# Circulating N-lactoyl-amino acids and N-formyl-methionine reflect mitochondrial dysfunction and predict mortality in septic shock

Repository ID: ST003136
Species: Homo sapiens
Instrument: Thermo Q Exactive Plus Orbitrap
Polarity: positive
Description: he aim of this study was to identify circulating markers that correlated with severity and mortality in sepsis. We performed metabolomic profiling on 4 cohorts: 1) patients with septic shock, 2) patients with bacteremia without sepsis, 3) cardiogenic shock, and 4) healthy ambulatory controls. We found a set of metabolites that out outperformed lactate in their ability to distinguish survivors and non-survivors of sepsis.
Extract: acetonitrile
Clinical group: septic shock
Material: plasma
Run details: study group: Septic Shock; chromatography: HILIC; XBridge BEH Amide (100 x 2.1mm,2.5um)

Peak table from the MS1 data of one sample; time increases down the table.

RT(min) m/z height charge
8.14 116.090 1.2e5 -
8.14 145.108 1.1e5 -
8.14 161.120 1.1e5 -
8.14 638.219 8.7e4 -
8.14 130.081 8.0e4 -
8.14 161.134 8.0e4 -
8.14 130.090 7.0e4 -
8.14 345.148 6.8e4 -
8.14 116.066 6.5e4 -
8.14 87.079 5.7e4 -
8.14 365.188 5.6e4 -
8.14 133.101 5.1e4 -
8.14 171.053 4.9e4 -
8.14 446.997 4.8e4 -
8.14 315.068 4.6e4 -
8.14 89.107 4.2e4 -
8.14 634.055 4.2e4 -
8.16 175.043 1.7e5 -
8.16 74.024 9.7e4 -
8.16 114.103 9.1e4 -
8.16 327.009 8.6e4 -
8.16 439.203 5.9e4 -
8.16 463.161 4.4e4 -
8.16 375.138 4.1e4 -
8.18 117.074 5.3e5 -
8.18 134.101 5.2e5 -
8.18 183.110 2.2e5 -
8.18 185.069 2.1e5 -
8.18 101.107 1.0e5 -
8.18 98.071 8.2e4 -
8.18 134.094 7.9e4 -
8.18 477.150 6.9e4 -
8.18 337.182 6.5e4 -
8.18 303.069 6.0e4 -
8.18 205.092 5.0e4 -
8.18 267.072 4.8e4 -
8.18 173.863 4.5e4 -
8.18 176.388 4.4e4 -
8.20 129.102 6.9e5 1
8.20 99.092 6.3e5 1
8.20 128.071 6.2e5 1
8.20 88.076 5.8e5 -
8.20 289.053 3.3e5 1
8.20 98.096 3.1e5 -
8.20 100.076 2.4e5 -
8.20 311.035 2.1e5 -
8.20 359.164 1.7e5 -
8.20 293.218 1.6e5 -
8.20 113.107 1.5e5 -
8.20 514.097 1.5e5 1
8.20 162.126 1.3e5 -
8.20 117.102 1.1e5 -
8.20 85.065 1.0e5 -
8.20 279.203 9.3e4 -
8.20 536.078 8.3e4 -
8.20 112.076 7.7e4 -
8.20 73.063 7.2e4 -
8.20 409.012 6.9e4 -
8.20 273.080 6.7e4 -
8.20 479.123 6.2e4 -
8.20 142.086 5.4e4 -
8.20 87.046 5.3e4 -
8.20 143.118 5.3e4 -
8.20 367.031 5.2e4 -
8.20 425.015 4.9e4 -
8.20 111.092 4.9e4 -
8.20 457.141 4.8e4 -
8.22 144.982 1.7e5 -
8.22 492.114 1.6e5 1
8.22 207.051 1.5e5 -
8.22 97.076 1.0e5 -
8.22 387.030 8.9e4 -
8.22 190.157 8.7e4 -
8.22 315.200 5.4e4 -
8.22 430.994 5.0e4 -
8.22 144.138 4.8e4 -
8.22 82.065 4.6e4 -
8.22 132.077 4.2e4 -
8.24 148.110 2.3e5 1
8.24 147.108 2.2e5 -
8.24 189.156 2.0e5 -
8.24 179.128 1.7e5 2
8.24 116.067 5.7e4 -
8.24 175.148 4.9e4 -
8.26 260.197 2.8e5 1
8.26 357.249 1.2e5 1
8.26 231.069 6.6e4 -
8.26 116.067 6.4e4 -
8.28 590.092 5.8e4 -
8.28 118.075 4.2e4 -
8.30 144.102 1.9e5 -
8.32 147.120 1.1e5 -
8.32 124.039 4.5e4 -
8.34 333.017 4.4e4 -
8.34 175.102 4.3e4 -
8.36 135.101 4.8e4 -
8.38 133.103 6.7e4 -
8.38 116.075 5.8e4 -
8.40 116.067 4.8e4 -
8.47 133.093 4.7e4 -
8.47 500.081 4.0e4 -
8.49 110.071 3.8e5 1
8.49 114.066 2.2e5 -
8.49 309.165 7.2e4 -
8.49 147.119 6.4e4 -
8.49 133.092 5.6e4 -
8.51 128.954 4.9e5 -
8.51 163.108 7.8e4 -
8.59 176.141 6.7e4 -
8.59 130.123 6.1e4 -
8.78 298.188 1.8e5 1
8.87 189.087 2.1e5 -
8.87 89.035 1.5e5 -
8.87 315.055 5.5e4 -
8.87 466.971 5.3e4 -
8.87 187.071 4.8e4 -
8.87 585.927 4.5e4 -
8.87 325.161 4.2e4 -
8.89 87.046 4.1e4 -
8.91 509.932 9.0e4 -
8.91 148.080 5.5e4 -
8.95 159.149 2.3e5 1
8.95 315.095 1.1e5 -
8.95 236.096 1.1e5 -
8.95 471.976 6.2e4 -
8.97 104.071 3.6e5 -
8.97 317.084 3.6e5 -
8.97 344.014 2.8e5 -
8.97 487.950 2.0e5 -
8.97 148.061 5.7e4 -
8.97 543.945 4.8e4 -
8.99 315.099 1.6e5 1
8.99 120.066 7.6e4 -
8.99 99.067 7.5e4 -
8.99 154.061 5.7e4 -
9.03 147.077 8.0e5 -
9.03 318.088 4.5e4 -
9.03 247.093 4.3e4 -
9.05 178.090 4.7e4 -
9.05 756.957 4.5e4 -
9.10 465.968 3.4e5 -
9.10 302.020 2.0e5 -
9.10 383.965 1.5e5 -
9.10 160.060 1.2e5 -
9.10 712.993 1.1e5 -
9.10 734.975 8.7e4 1
9.10 708.038 7.4e4 -
9.10 503.924 4.4e4 -
9.12 331.054 5.6e5 1
9.12 443.986 3.1e5 -
9.12 405.947 1.3e5 -
9.12 691.011 5.9e4 -
9.12 565.927 5.7e4 -
9.20 363.036 1.2e5 1
9.20 324.002 9.0e4 -
9.20 810.970 5.2e4 1
9.22 367.991 1.1e6 1
9.22 389.973 4.4e5 1
9.22 365.996 6.9e4 -
9.22 788.988 5.4e4 -
9.22 445.969 5.3e4 -
9.22 315.105 4.9e4 -
9.22 521.964 4.2e4 -
9.24 294.101 4.5e5 1
9.24 315.065 1.3e5 -
9.49 128.954 4.3e5 -
9.73 128.954 5.0e5 -
9.79 339.038 8.3e4 -
9.81 128.954 5.4e5 -
10.14 154.061 4.0e4 -
10.18 147.113 7.5e5 -
10.18 128.954 5.9e5 -
10.29 128.954 5.8e5 -
10.29 361.020 4.4e4 -
10.53 147.113 6.6e5 -
10.53 168.946 4.5e4 -
10.55 114.066 1.9e5 -
10.55 144.928 1.9e5 -
10.59 128.954 6.2e5 -
10.66 104.992 1.1e5 -
10.70 114.066 1.7e5 -
10.79 257.074 6.0e4 -
10.89 147.113 7.0e5 -
10.89 239.106 4.3e4 -
10.94 142.948 9.0e5 -
10.94 242.907 8.3e4 -
10.94 236.899 6.6e4 -
11.13 154.061 4.1e4 -
11.20 175.119 6.9e5 -
11.22 340.884 7.2e4 -
11.35 114.066 1.7e5 1
11.37 142.948 8.7e5 -
11.37 175.119 6.1e5 -
11.39 300.892 1.4e5 -
11.52 220.925 3.3e5 -
11.52 240.990 4.7e4 -
11.68 116.071 5.1e5 -
11.70 114.066 1.7e5 -
11.83 142.948 7.9e5 -
11.83 114.066 1.8e5 -
11.83 298.903 6.1e4 -
11.87 116.071 4.8e5 -
11.98 142.948 7.0e5 -
12.22 114.066 1.7e5 -
12.37 188.176 4.1e4 -
12.44 315.095 4.9e4 -
12.46 199.001 4.7e4 -
12.48 114.066 1.7e5 -
12.48 346.020 7.4e4 -
12.74 214.032 2.0e5 -
12.76 215.016 4.1e5 -
12.94 156.077 4.5e5 -
12.98 347.017 6.7e4 -
13.31 106.068 6.6e4 -
13.38 144.066 7.8e4 -
13.40 210.061 6.3e4 -
13.40 108.044 5.5e4 -
13.49 88.039 5.0e4 -
13.49 85.028 4.3e4 -
13.55 230.990 6.6e4 -
13.58 288.196 4.9e4 -
13.60 156.077 3.6e5 -
13.60 186.107 4.6e4 -
13.62 132.075 4.5e4 -
13.68 176.962 2.9e5 -
13.68 88.058 1.3e5 -
13.68 122.060 5.9e4 -
13.75 254.939 5.8e4 -
13.75 188.092 5.5e4 -
13.77 124.039 6.9e4 -
13.79 198.944 2.9e5 -
13.79 119.086 1.9e5 -
13.79 224.965 1.2e5 -
13.79 180.087 1.1e5 -
13.79 276.921 8.7e4 -
13.79 118.050 7.1e4 -
13.79 203.053 6.7e4 -
13.79 100.051 4.9e4 -
13.79 190.107 4.4e4 -
13.79 137.133 4.3e4 -
13.79 81.070 4.3e4 -
13.82 84.044 4.1e5 -
13.82 214.090 2.8e5 1
13.82 135.080 2.1e5 -
13.82 126.055 1.1e5 -
13.82 136.076 5.8e4 -
13.84 210.988 6.8e4 -
13.99 161.024 4.9e5 -
13.99 209.990 1.0e5 1
13.99 168.998 9.6e4 -
13.99 501.199 5.8e4 -
13.99 279.030 4.1e4 -
14.01 254.975 3.7e5 -
14.01 240.000 1.4e5 -
14.01 274.932 1.3e5 -
14.01 174.973 1.1e5 -
14.01 240.998 9.9e4 -
14.01 290.906 7.8e4 -
14.01 316.979 6.9e4 -
14.01 96.995 6.3e4 -
14.01 286.968 4.8e4 -
14.01 103.050 4.6e4 -
14.01 220.991 4.6e4 -
14.01 256.973 4.5e4 -
14.08 165.055 4.1e4 -
14.10 317.172 8.6e4 -
14.10 333.146 4.3e4 -
14.12 199.009 1.8e5 -
14.12 318.939 1.5e5 -
14.12 295.190 1.3e5 -
14.14 313.983 1.4e5 1
14.17 231.066 4.8e5 1
14.17 189.058 3.6e5 1
14.17 191.073 3.3e5 1
14.17 259.061 1.1e5 -
14.17 167.037 9.4e4 -
14.17 247.040 7.5e4 -
14.17 382.200 4.7e4 -
14.17 409.200 4.3e4 -
14.17 317.942 4.2e4 -
14.17 113.060 4.2e4 -
14.19 229.050 6.5e5 1
14.19 194.118 4.2e5 1
14.19 165.021 1.7e5 -
14.19 245.024 8.8e4 -
14.19 134.118 7.8e4 -
14.19 197.989 7.0e4 -
14.19 101.060 5.7e4 -
14.19 338.163 5.7e4 -
14.19 271.227 5.1e4 -
14.19 219.069 4.2e4 -
14.19 265.027 4.1e4 -
14.21 185.081 9.1e4 -
14.21 288.004 7.9e4 -
14.21 127.075 4.7e4 -
14.23 172.133 1.6e5 -
14.23 126.066 1.0e5 -
14.23 217.107 9.8e4 -
14.23 109.101 7.3e4 -
14.23 192.088 7.0e4 -
14.23 202.107 6.7e4 -
14.25 223.064 8.2e4 -
14.25 108.056 7.2e4 -
14.25 186.149 5.2e4 -
14.25 155.107 5.0e4 -
14.27 120.056 3.0e5 1
14.27 122.071 2.4e5 -
14.27 316.188 1.9e5 -
14.27 327.008 1.6e5 -
14.27 329.005 1.4e5 -
14.27 200.165 1.3e5 -
14.27 339.264 1.1e5 -
14.27 137.071 1.1e5 -
14.27 112.051 9.9e4 -
14.27 173.082 8.3e4 -
14.27 220.133 8.3e4 -
14.27 143.118 6.8e4 -
14.27 135.067 6.3e4 -
14.27 199.169 6.2e4 -
14.27 163.075 5.7e4 -
14.27 95.086 5.6e4 -
14.27 136.087 5.3e4 -
14.27 98.984 5.2e4 -
14.27 159.067 4.9e4 -
14.27 239.128 4.7e4 -
14.27 332.162 4.6e4 -
14.27 234.185 4.2e4 -
14.27 331.002 4.2e4 -
14.27 161.081 4.0e4 -
14.30 228.196 3.2e5 1
14.30 214.180 1.4e5 -
14.30 134.071 1.2e5 -
14.30 174.078 1.0e5 -
14.30 399.251 8.8e4 -
14.30 149.082 7.7e4 -
14.30 294.206 7.3e4 -
14.30 96.056 5.1e4 -
14.30 148.087 4.5e4 -
14.30 163.098 4.5e4 -
14.30 111.067 4.2e4 -
14.32 149.023 4.8e5 1
14.32 279.159 2.4e5 1
14.32 415.211 1.2e5 1
14.32 432.238 1.0e5 1
14.32 258.243 6.9e4 -
14.32 158.154 6.3e4 -
14.32 473.265 6.2e4 -
14.32 179.118 5.1e4 -
14.34 313.143 5.1e5 1
14.34 91.054 2.0e5 -
14.34 205.086 1.4e5 -
14.34 288.253 1.1e5 -
14.34 262.238 1.1e5 -
14.36 290.269 7.9e5 1
14.36 228.232 8.4e4 -
14.36 318.300 7.1e4 -
14.36 353.266 5.3e4 -
14.38 256.264 1.5e5 1
14.38 282.279 1.2e5 -
14.40 110.071 2.7e5 1
14.40 128.107 9.7e4 -
14.40 381.297 5.8e4 -
14.40 217.083 4.4e4 -
14.40 279.012 4.1e4 -
14.42 281.048 4.0e5 -
14.42 263.056 2.2e5 -
14.42 125.107 1.7e5 -
14.42 278.903 5.3e4 -
14.42 302.940 4.3e4 -
14.45 142.123 1.2e5 -
14.45 258.279 8.8e4 -
14.47 122.096 6.7e5 1
14.47 263.038 1.6e5 -
14.47 261.077 1.3e5 -
14.47 172.170 8.9e4 -
14.47 297.022 8.7e4 -
14.47 156.138 5.3e4 -
14.47 242.973 5.0e4 -
14.51 274.274 1.9e5 -
14.55 246.243 2.6e5 1
14.58 118.086 8.1e5 -
14.58 339.038 1.1e5 -
14.58 218.212 6.2e4 -
14.60 139.123 1.1e5 -
14.64 216.099 4.3e4 -
14.66 317.056 2.8e5 1
14.66 430.162 1.7e5 -
14.66 223.045 1.1e5 -
14.66 457.161 6.5e4 -
14.66 360.128 5.0e4 -
14.66 291.087 4.3e4 -
14.68 304.300 1.3e5 1
14.68 396.916 1.2e5 1
14.68 330.098 1.0e5 -
14.68 346.310 1.0e5 -
14.68 332.331 5.6e4 -
14.68 277.072 5.4e4 -
14.68 219.175 5.3e4 -
14.71 348.326 1.1e5 -
14.71 303.087 5.3e4 -
